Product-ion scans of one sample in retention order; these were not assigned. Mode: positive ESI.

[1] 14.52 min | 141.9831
56.9650 8
61.0075 82
70.0126 100
77.0204 3
79.0178 40
86.0255 2
88.0231 3
102.0129 3
113.9636 3

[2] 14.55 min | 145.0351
62.9292 16
63.0038 5
72.0090 8
84.9596 5
100.0755 7
103.9554 100
104.0085 27
121.9660 33
122.0191 25
131.9617 6

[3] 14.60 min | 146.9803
64.9274 15
100.0757 10
105.9538 100
106.0043 13
113.9638 5
123.9644 33
124.0150 41
133.9600 5
138.0307 5
146.9808 5

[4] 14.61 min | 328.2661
75.0260 94
98.9841 46
172.8621 11
190.8722 37
208.8827 32
218.8673 53
236.8776 30
246.8621 100
264.8722 37
286.2197 14

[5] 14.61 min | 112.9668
52.9429 3
55.0184 3
67.0543 3
71.9400 4
72.9371 100
73.0648 4
79.0540 8
89.0019 3
96.0804 3

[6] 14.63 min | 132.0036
72.9370 34
75.0260 10
78.9989 40
79.9966 19
88.0041 47
89.0018 23
113.9636 82
114.9655 18
115.9639 100
117.9594 49

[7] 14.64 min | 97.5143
56.0498 55
56.9649 76
63.9823 13
66.0167 14
72.9371 100

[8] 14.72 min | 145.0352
62.9292 17
63.0038 4
72.0091 5
84.9597 10
100.0756 7
103.9555 100
104.0086 46
121.9661 33
122.0192 39
131.9617 7

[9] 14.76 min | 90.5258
56.5898 7
56.9651 100
57.4968 8
72.0807 45
78.6402 8

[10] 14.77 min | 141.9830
56.9650 9
61.0075 80
70.0126 100
72.9370 5
77.0203 7
79.0178 41
86.0256 4
97.9687 4
102.0130 6
113.9636 10

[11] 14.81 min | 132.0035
72.9371 58
75.0260 10
78.9989 36
79.9966 17
88.0042 38
89.0019 20
113.9636 100
114.9649 19
115.9640 83
117.9595 42

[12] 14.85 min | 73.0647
55.0543 12
73.0646 100

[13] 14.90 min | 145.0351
62.9292 16
72.0090 5
84.9596 14
100.0755 10
103.9555 100
104.0086 56
121.9661 33
122.0191 51
131.9616 7
136.0348 5

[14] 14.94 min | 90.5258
56.9650 100
61.0073 6
65.0385 4
70.0125 12
70.9805 3
72.9368 4
85.8860 3

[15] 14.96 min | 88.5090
68.0277 13
70.0650 100
72.0444 90
80.0559 11

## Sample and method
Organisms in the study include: Aspergillaceae sp., Meruliaceae sp.
Mass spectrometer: Q Exactive Plus
Preparation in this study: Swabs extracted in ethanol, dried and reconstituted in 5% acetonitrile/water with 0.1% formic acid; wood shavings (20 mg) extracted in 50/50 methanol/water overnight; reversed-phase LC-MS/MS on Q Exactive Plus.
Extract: ethanol swab extract
Material: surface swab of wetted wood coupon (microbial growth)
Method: reverse phase LC-MS/MS, Q Exactive Plus
Project: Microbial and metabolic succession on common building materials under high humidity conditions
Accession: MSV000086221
